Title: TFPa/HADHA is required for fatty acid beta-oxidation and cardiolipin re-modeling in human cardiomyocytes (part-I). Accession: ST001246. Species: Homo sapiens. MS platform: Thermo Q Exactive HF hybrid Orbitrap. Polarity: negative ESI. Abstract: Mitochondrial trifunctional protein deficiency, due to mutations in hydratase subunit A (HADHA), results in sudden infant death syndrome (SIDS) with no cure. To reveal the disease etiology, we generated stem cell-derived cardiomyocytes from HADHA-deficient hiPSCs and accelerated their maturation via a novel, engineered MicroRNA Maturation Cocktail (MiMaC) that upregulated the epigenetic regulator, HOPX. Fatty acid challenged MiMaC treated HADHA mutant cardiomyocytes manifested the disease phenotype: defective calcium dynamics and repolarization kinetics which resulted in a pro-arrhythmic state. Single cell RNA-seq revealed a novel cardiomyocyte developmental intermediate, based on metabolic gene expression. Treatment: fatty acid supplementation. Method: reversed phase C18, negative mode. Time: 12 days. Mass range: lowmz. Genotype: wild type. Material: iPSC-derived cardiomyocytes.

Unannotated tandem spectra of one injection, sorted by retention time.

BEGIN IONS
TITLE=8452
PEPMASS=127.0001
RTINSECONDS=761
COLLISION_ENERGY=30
74.3097 999
103.1092 871
72.2034 855
71.7219 832
108.7669 793
95.5215 789
91.2299 702
END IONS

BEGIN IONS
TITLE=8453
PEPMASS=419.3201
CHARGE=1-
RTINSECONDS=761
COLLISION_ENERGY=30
75.0076 999
72.9921 826
373.1336 744
347.8926 719
290.1368 681
182.8857 679
END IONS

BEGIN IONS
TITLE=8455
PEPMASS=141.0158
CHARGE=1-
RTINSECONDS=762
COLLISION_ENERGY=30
79.4180 999
72.9919 960
106.3136 920
112.2816 913
82.2914 913
101.0839 833
80.8651 826
END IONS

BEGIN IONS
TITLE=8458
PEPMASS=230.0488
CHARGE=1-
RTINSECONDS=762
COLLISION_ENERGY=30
184.0428 999
203.9725 319
113.9256 214
108.1174 213
END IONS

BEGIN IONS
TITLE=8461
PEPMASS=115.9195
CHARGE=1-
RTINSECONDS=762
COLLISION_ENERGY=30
115.9195 999
99.9247 267
89.0134 44
END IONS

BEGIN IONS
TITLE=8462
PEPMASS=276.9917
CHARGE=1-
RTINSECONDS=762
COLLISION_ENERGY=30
127.0001 999
112.9844 522
141.0158 113
127.0366 21
126.9770 12
END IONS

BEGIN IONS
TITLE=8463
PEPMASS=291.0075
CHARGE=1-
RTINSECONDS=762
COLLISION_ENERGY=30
127.0001 999
141.0159 454
72.9917 35
141.0520 26
127.0350 24
209.0043 15
84.9894 14
127.0221 12
END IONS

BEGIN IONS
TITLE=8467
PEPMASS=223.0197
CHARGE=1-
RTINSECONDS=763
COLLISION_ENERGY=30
141.0159 999
176.9491 48
199.8504 44
99.9245 37
141.0508 35
72.9919 35
99.0051 31
214.2231 25
92.9277 23
91.9199 22
END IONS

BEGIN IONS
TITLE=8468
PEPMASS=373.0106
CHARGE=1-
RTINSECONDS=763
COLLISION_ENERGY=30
127.0001 999
141.0158 660
209.0036 58
141.0515 53
127.0366 46
72.9918 33
140.9794 27
99.0055 16
176.9494 14
208.9211 12
END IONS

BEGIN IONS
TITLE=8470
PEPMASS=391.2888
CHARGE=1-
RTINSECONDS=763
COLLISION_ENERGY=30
158.9747 999
115.9198 706
331.2681 590
100.9324 401
124.9074 80
END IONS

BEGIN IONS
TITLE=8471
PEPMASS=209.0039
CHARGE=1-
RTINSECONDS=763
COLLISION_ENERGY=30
127.0002 999
141.0159 204
127.0361 85
84.9894 70
166.9835 60
191.0564 41
99.0053 39
76.9689 39
141.0530 15
102.9561 10
END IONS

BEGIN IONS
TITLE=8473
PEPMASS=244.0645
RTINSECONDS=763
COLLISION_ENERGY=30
115.9195 999
184.0429 716
100.9324 421
158.9746 412
217.9010 74
166.0325 74
185.9102 25
116.9272 19
132.9226 18
237.1479 12
END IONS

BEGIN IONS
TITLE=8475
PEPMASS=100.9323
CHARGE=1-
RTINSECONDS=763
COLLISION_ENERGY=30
100.9324 999
83.9297 8
END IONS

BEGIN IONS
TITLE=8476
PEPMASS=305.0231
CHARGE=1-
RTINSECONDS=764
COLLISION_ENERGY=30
141.0159 999
141.0518 106
99.0055 58
116.9715 27
72.9918 27
220.2591 26
176.9492 20
123.8937 13
222.9363 13
END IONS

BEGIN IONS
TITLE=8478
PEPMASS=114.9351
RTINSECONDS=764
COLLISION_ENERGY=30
114.9351 999
97.9304 8
END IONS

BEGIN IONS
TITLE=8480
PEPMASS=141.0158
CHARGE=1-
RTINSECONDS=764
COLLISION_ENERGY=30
73.9716 999
112.3301 910
END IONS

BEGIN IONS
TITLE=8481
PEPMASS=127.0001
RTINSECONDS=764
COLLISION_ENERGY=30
87.4780 999
124.9038 950
94.5684 946
97.5356 915
END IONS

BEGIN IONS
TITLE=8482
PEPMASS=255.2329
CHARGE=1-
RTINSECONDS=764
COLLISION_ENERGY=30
255.2330 999
214.1658 27
115.9193 8
END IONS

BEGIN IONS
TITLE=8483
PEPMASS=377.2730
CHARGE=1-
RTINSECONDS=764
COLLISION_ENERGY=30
122.8578 999
95.9259 959
331.0349 945
203.6768 907
END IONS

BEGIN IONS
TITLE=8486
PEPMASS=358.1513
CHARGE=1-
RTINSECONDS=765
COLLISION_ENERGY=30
184.0428 999
298.1302 729
166.0320 221
115.9195 55
89.9442 31
END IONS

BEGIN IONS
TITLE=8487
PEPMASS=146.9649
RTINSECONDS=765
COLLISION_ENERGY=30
70.4769 999
70.9924 954
76.5119 932
END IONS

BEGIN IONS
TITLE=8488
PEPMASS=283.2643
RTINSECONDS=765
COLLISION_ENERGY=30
283.2643 999
200.9446 141
158.9333 8
118.9681 6
118.9406 5
END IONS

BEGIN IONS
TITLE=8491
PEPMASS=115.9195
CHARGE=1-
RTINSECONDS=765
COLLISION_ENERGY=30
115.9196 999
99.9244 253
89.0132 53
END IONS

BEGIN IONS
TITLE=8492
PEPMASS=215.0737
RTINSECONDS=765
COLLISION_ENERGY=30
215.0735 999
149.1156 107
147.0997 35
92.0490 13
93.0520 11
143.9995 11
182.8595 11
154.9454 10
114.9352 10
75.0066 7
END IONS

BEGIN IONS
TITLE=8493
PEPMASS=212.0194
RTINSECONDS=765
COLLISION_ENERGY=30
148.1122 999
146.0965 465
141.0005 342
92.0492 291
136.0426 244
156.0116 191
134.0270 56
END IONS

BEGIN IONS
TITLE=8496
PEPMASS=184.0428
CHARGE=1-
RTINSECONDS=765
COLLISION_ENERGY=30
184.0428 999
166.0324 118
76.9688 63
116.9274 57
94.9794 16
113.9251 13
182.0265 12
78.9846 11
157.0511 9
152.8541 8
END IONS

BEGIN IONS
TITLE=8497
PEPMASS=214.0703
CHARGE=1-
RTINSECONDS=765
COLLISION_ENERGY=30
214.0697 999
148.1123 113
146.0965 58
92.0493 36
142.9958 30
138.0382 26
158.0067 19
150.1194 12
END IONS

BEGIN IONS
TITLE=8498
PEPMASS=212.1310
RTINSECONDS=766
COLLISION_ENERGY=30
148.1122 999
146.0966 484
141.0004 323
92.0493 303
136.0427 230
156.0117 220
134.0267 72
END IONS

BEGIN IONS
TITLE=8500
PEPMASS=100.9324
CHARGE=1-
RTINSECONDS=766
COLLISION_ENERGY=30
100.9324 999
99.9246 452
END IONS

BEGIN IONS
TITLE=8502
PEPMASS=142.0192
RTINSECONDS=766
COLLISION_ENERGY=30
78.5739 999
END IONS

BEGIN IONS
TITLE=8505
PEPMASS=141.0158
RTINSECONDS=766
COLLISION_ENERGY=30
84.0976 999
101.0935 841
92.0166 771
98.9299 759
124.1180 740
85.1067 728
71.0160 711
112.8914 705
102.8890 685
71.9465 671
END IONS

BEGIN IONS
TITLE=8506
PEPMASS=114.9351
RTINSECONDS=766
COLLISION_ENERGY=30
114.9349 999
97.9301 39
END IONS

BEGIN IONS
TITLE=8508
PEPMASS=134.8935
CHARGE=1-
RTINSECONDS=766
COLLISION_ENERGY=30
134.8936 999
99.9246 16
125.1581 7
76.0902 7
END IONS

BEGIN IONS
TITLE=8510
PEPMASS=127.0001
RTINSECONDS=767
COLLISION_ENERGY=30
72.5420 999
END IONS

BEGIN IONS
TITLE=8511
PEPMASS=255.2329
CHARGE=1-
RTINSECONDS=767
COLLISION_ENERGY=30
255.2330 999
215.6574 19
115.9196 6
END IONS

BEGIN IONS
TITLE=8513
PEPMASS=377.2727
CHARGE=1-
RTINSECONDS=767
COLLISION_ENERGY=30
188.9387 999
294.9037 902
334.3946 550
139.8283 484
158.9751 481
182.8594 467
END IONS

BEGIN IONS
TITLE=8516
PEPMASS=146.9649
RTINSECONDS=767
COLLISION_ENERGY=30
80.6051 999
80.5476 935
126.6275 852
103.0460 812
END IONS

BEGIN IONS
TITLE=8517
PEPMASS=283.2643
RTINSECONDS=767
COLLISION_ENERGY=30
283.2643 999
200.9445 135
158.9336 11
118.9412 11
118.9685 10
140.1805 6
224.9044 6
END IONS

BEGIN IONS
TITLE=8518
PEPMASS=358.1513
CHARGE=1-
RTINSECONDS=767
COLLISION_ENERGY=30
184.0430 999
298.1296 768
325.9328 417
166.0321 111
256.2835 57
END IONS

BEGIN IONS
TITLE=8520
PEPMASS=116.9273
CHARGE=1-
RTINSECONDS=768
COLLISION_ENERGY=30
116.9271 999
99.9245 214
END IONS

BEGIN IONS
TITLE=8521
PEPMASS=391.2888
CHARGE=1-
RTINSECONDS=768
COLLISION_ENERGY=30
331.2685 999
175.8104 130
296.1384 129
185.8997 118
157.8345 112
191.0974 110
END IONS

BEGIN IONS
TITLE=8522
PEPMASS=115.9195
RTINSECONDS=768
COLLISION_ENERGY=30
115.9195 999
99.9246 265
89.0132 179
88.0095 30
END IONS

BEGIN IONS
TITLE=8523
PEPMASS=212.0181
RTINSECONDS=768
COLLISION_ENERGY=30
148.1122 999
146.0965 515
141.0003 318
92.0494 305
136.0426 245
156.0114 213
END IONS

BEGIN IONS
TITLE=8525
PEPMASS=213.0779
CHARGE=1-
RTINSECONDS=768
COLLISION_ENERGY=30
213.0777 999
149.1157 88
147.0998 42
142.0041 18
93.0527 17
157.0152 13
136.0429 13
92.0496 12
141.0007 11
148.1119 8
END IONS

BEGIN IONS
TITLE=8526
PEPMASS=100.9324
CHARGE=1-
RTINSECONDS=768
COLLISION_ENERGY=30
100.9324 999
89.0748 5
END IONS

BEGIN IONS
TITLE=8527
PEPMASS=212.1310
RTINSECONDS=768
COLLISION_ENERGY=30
148.1121 999
146.0966 499
92.0493 318
141.0006 291
156.0115 211
136.0425 210
END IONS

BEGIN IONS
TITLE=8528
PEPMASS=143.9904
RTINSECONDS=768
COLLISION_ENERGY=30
80.6601 999
80.0678 979
90.1440 952
END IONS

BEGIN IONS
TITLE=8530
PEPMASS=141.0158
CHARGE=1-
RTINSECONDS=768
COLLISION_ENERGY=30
99.0001 999
81.3734 868
84.5652 867
82.9949 806
END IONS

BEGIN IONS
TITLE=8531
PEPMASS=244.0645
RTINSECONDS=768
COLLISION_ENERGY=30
115.9195 999
100.9324 485
158.9746 313
184.0427 236
217.9005 66
166.0317 22
116.9274 19
132.9223 19
185.9111 16
236.1140 13
END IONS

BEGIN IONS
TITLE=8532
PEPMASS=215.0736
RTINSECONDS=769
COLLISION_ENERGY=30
215.0735 999
149.1160 82
147.1000 55
182.8583 37
143.9998 9
93.0525 8
142.9953 8
159.0103 8
138.0378 8
209.9713 7
END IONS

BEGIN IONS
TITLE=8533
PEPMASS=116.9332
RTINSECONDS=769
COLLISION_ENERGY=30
99.9245 999
90.0083 27
END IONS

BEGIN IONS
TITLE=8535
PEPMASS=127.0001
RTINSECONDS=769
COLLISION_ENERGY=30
89.2428 999
END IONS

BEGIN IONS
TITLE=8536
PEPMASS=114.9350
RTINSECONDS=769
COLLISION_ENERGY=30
114.9347 999
97.9301 76
109.1183 9
END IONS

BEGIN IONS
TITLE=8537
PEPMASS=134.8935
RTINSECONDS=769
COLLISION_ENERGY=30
134.8935 999
99.9242 24
END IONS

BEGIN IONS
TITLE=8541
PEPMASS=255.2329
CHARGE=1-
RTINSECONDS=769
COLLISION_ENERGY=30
255.2329 999
115.9193 5
END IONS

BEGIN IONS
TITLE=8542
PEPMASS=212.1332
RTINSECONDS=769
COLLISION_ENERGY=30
148.1121 999
146.0965 411
141.0005 322
92.0493 300
136.0426 240
156.0115 202
END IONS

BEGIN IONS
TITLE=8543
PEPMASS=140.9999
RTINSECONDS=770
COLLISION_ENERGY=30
136.5510 999
END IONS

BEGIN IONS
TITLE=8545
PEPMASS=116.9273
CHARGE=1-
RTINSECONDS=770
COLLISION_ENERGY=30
116.9272 999
99.9246 221
END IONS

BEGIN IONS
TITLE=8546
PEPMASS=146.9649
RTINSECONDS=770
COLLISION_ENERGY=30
99.2128 999
94.3634 855
111.0123 843
111.0020 837
END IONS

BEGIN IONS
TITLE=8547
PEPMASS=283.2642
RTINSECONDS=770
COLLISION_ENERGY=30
283.2643 999
200.9443 101
240.9366 8
78.9579 7
118.9417 7
201.0247 7
158.9350 6
END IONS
